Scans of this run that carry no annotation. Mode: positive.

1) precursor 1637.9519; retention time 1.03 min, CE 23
strong (>30%): 1422.830 463.009 166.013 242.784 161.945 298.772 402.906

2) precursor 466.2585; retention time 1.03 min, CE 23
strong (>30%): 348.134 53.035 276.094 68.984 400.399 341.288 388.080 58.977

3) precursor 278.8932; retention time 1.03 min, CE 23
strong (>30%): 257.202 54.079 88.978 196.167 146.893 176.027 169.896

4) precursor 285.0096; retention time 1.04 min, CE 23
strong (>30%): 268.737 146.032 128.095 74.927 58.036 95.858 270.027 62.986

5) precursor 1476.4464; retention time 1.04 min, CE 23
strong (>30%): 328.917 1153.317 484.353 429.230 817.542 567.288 160.074 598.905 376.773

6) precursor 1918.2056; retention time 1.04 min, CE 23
strong (>30%): 918.207 571.474 446.970 304.610 180.517

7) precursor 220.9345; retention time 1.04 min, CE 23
strong (>30%): 90.977
medium (5-30%): 108.890 59.912

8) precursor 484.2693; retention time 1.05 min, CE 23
strong (>30%): 484.275 63.029 376.283 94.881 293.063

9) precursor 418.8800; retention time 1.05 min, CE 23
strong (>30%): 116.108 137.083 138.123 142.823 134.074

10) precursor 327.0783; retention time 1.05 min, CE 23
strong (>30%): 327.078 202.065 95.998
medium (5-30%): 219.810 73.090 123.100 281.984 115.137

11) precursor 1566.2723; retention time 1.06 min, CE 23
strong (>30%): 202.929 200.020 1347.856 276.961 215.620 639.904 768.320 153.447 306.008 397.408 165.149 305.871 315.242

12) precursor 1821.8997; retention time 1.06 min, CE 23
strong (>30%): 1372.298 1735.553 533.686 1199.280 213.417 1458.997 751.764 208.527 1150.477

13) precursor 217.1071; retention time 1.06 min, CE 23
strong (>30%): 217.107 155.070
medium (5-30%): 171.871 124.851 142.138 95.991 134.155 193.223

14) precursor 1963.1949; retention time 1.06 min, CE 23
strong (>30%): 793.391 356.058 992.217 686.459 285.299 544.265 306.919

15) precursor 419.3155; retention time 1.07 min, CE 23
strong (>30%): 260.917 92.943 54.006 297.264 76.012 74.108

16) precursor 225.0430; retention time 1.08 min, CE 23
strong (>30%): 225.043 154.165 116.934 129.024 184.776 56.913 64.017

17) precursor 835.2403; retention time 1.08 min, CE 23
strong (>30%): 107.967 225.822 823.449 811.188 747.794 128.062 388.892

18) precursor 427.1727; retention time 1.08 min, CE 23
strong (>30%): 427.173
medium (5-30%): 369.098 358.183 292.215 75.974 103.043 228.799 66.097

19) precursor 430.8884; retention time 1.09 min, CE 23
strong (>30%): 361.026 98.984 106.048 123.969

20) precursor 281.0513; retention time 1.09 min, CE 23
strong (>30%): 281.052 56.569 51.588 57.259 103.753 89.512 54.104 101.917 146.423 74.744 68.563 108.393 60.214

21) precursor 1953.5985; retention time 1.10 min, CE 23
strong (>30%): 1876.497 205.340 1358.798 846.673 746.841 694.567 1294.279 172.685 440.617 864.777 214.256 166.919

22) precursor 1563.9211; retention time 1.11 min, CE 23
strong (>30%): 202.066 1243.226 248.855 157.018 445.977 326.637 559.152 178.731 695.568

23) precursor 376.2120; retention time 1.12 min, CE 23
strong (>30%): 376.214 244.879 186.988 226.158 268.881 188.116 103.930 89.865 167.977 273.043 162.801

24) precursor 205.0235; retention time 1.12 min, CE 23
strong (>30%): 205.023
medium (5-30%): 138.006 76.970 52.988 83.868

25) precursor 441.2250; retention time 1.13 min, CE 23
strong (>30%): 441.224
weak (<5%): 58.893 137.922 97.923 219.801 197.034

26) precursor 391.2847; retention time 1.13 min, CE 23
strong (>30%): 184.418 365.828 316.372 74.802 92.199 172.784 73.479 243.646 340.959 125.679 68.381 85.747 59.772 70.342

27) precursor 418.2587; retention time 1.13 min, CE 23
strong (>30%): 54.615 68.302 142.305 53.762 84.882

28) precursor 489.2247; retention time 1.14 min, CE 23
strong (>30%): 489.225
medium (5-30%): 390.200 392.452 201.243 191.063 195.029

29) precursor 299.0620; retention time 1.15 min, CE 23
strong (>30%): 299.063 270.853 55.027 218.027

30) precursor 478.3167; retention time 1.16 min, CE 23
strong (>30%): 302.009 113.851 290.873 134.920 82.034 61.025 130.883 274.160 88.978

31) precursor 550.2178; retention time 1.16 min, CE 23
strong (>30%): 119.858 466.376 59.031 67.089 536.094 492.966 400.779

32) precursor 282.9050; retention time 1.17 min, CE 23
strong (>30%): 222.165 151.512 50.470 91.645 73.470 51.698 59.433

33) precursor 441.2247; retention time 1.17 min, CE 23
strong (>30%): 228.935 428.325 335.785 334.991

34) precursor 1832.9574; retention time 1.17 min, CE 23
strong (>30%): 1198.740 1097.277 680.507 518.430 1502.406 192.764 991.111 496.484 640.054 418.488 553.794 601.476

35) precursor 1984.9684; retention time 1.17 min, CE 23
strong (>30%): 1456.734 420.720 196.167 163.382 345.671

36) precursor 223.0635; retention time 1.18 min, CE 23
strong (>30%): 223.063
medium (5-30%): 72.931 173.800 178.827

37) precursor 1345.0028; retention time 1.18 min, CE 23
strong (>30%): 197.872 1233.239 1229.454 686.647 836.586 643.635 257.829 157.978

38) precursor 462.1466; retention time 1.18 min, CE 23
strong (>30%): 129.026 228.828 410.325 320.708 414.507 55.958

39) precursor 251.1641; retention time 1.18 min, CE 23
strong (>30%): 251.164 135.081 105.989 84.002

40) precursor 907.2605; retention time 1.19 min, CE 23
strong (>30%): 429.089 183.920 355.070 195.128 172.068 430.092 246.105 113.033 148.143

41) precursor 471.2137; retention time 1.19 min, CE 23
strong (>30%): 471.212
medium (5-30%): 91.975 97.071 175.854 290.143 151.859 117.952 102.992 84.031

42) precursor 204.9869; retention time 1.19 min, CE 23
strong (>30%): 204.987
medium (5-30%): 202.089 88.978 46.026

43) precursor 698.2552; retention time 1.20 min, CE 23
strong (>30%): 239.095 202.066 369.123 295.103 80.061 153.866 655.139 686.054 363.756 205.120
medium (5-30%): 86.014 159.855

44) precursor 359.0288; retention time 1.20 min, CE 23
strong (>30%): 88.978 311.203 324.981 109.130 230.777 53.084 127.862 70.908 84.088

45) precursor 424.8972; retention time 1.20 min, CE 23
strong (>30%): 200.922 307.333 85.035 257.061 109.084 306.808 418.222 314.734 62.993 192.158 94.900 84.997

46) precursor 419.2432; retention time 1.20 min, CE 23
strong (>30%): 355.668 160.924 122.891 76.882 96.041 290.802 65.016 152.021 113.122

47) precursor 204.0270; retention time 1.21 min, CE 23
strong (>30%): 204.026
medium (5-30%): 131.948 65.008

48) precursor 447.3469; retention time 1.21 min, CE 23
strong (>30%): 81.003 154.124 89.120 153.955 77.053 77.996

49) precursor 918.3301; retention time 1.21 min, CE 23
strong (>30%): 304.206 533.021 344.912 197.242 557.071

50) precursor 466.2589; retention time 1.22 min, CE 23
strong (>30%): 202.066 462.533 214.179 254.092 387.996 88.978 336.217 128.844 266.239 311.088

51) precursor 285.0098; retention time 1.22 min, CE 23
strong (>30%): 213.246 231.018 77.870 88.117 197.882 118.948

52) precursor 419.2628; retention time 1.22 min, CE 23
strong (>30%): 74.011 214.909 83.003 285.770 82.055 96.024 69.090 352.048 75.889

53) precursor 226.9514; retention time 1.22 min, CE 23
strong (>30%): 66.996 103.925 180.081 83.936 75.044

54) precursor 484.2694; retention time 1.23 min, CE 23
strong (>30%): 484.275 188.889 476.367 97.026 61.885 368.294 355.194 126.837

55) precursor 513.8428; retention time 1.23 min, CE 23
strong (>30%): 425.966 418.097 221.271 380.009

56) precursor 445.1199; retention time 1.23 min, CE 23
strong (>30%): 359.026 119.125 159.908 185.237 135.062 208.195 203.069 101.878

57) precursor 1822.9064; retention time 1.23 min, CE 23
strong (>30%): 202.089 1806.879 1512.630 1575.456 234.634 1599.653 511.531 765.932 232.073

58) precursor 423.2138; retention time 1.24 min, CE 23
strong (>30%): 423.214
medium (5-30%): 123.099 284.720 104.898 327.279 59.078

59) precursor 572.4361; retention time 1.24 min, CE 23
strong (>30%): 506.743 90.859 62.896 117.891 341.731

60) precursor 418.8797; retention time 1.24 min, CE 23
strong (>30%): 335.861 263.176 155.064 73.067 78.893

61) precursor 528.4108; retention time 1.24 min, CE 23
strong (>30%): 231.838 379.716 148.004 135.170

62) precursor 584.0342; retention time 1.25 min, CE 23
strong (>30%): 202.089 156.888 507.226 428.096 135.129

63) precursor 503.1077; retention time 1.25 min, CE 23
strong (>30%): 299.061 415.036 167.055 281.051 288.927 285.018 132.969 344.977 162.182 290.124 107.126

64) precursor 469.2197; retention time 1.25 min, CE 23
strong (>30%): 469.219 188.802 150.931 199.893 125.926

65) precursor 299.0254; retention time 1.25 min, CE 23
strong (>30%): 164.006 104.481 133.434 110.633

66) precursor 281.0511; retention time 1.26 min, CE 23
strong (>30%): 281.051 134.101 62.026 135.918 105.936

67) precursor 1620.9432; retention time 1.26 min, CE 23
strong (>30%): 440.155 635.538 315.736 1043.350 339.284 649.408 190.126 222.127 156.766

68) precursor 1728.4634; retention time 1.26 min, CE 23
strong (>30%): 311.497 1145.078 1439.609 1664.174 1207.523 859.686 353.616 913.657 339.350 261.187 258.766 235.996 208.936

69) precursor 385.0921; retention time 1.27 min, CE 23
strong (>30%): 385.092
medium (5-30%): 236.886 124.060 137.128

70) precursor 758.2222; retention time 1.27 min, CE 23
strong (>30%): 299.062 503.108 429.089 415.037 355.070 359.028 281.051
medium (5-30%): 239.094 221.085 149.045 341.019 225.044 167.056 489.056
weak (<5%): 447.684 345.938 758.228 91.093

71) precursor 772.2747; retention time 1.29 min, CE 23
strong (>30%): 641.112 716.680 80.948 111.852 168.204 449.809 413.830

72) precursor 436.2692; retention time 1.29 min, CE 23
strong (>30%): 113.893 105.108 112.030 311.327 225.877 132.988

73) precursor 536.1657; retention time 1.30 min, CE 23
strong (>30%): 299.062 415.037 503.106 281.052 350.015 438.778
medium (5-30%): 386.031 129.987 127.018 375.169 377.275 279.879

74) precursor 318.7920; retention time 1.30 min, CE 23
strong (>30%): 53.864 55.680 188.658 104.951 274.758 51.425

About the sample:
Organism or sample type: Homo sapiens
MS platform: Thermo Orbitrap Exploris 240
Study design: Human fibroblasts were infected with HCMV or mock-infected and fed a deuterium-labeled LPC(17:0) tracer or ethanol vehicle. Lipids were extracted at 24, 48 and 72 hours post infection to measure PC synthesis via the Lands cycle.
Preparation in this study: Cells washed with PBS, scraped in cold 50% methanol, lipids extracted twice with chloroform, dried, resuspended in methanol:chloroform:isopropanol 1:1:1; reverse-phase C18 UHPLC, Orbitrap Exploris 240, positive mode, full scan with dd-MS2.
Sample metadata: treatment: mock infection; strain: HFF-hTERT fibroblasts; material: cultured fibroblast cells; time: 72 hours post infection
Title: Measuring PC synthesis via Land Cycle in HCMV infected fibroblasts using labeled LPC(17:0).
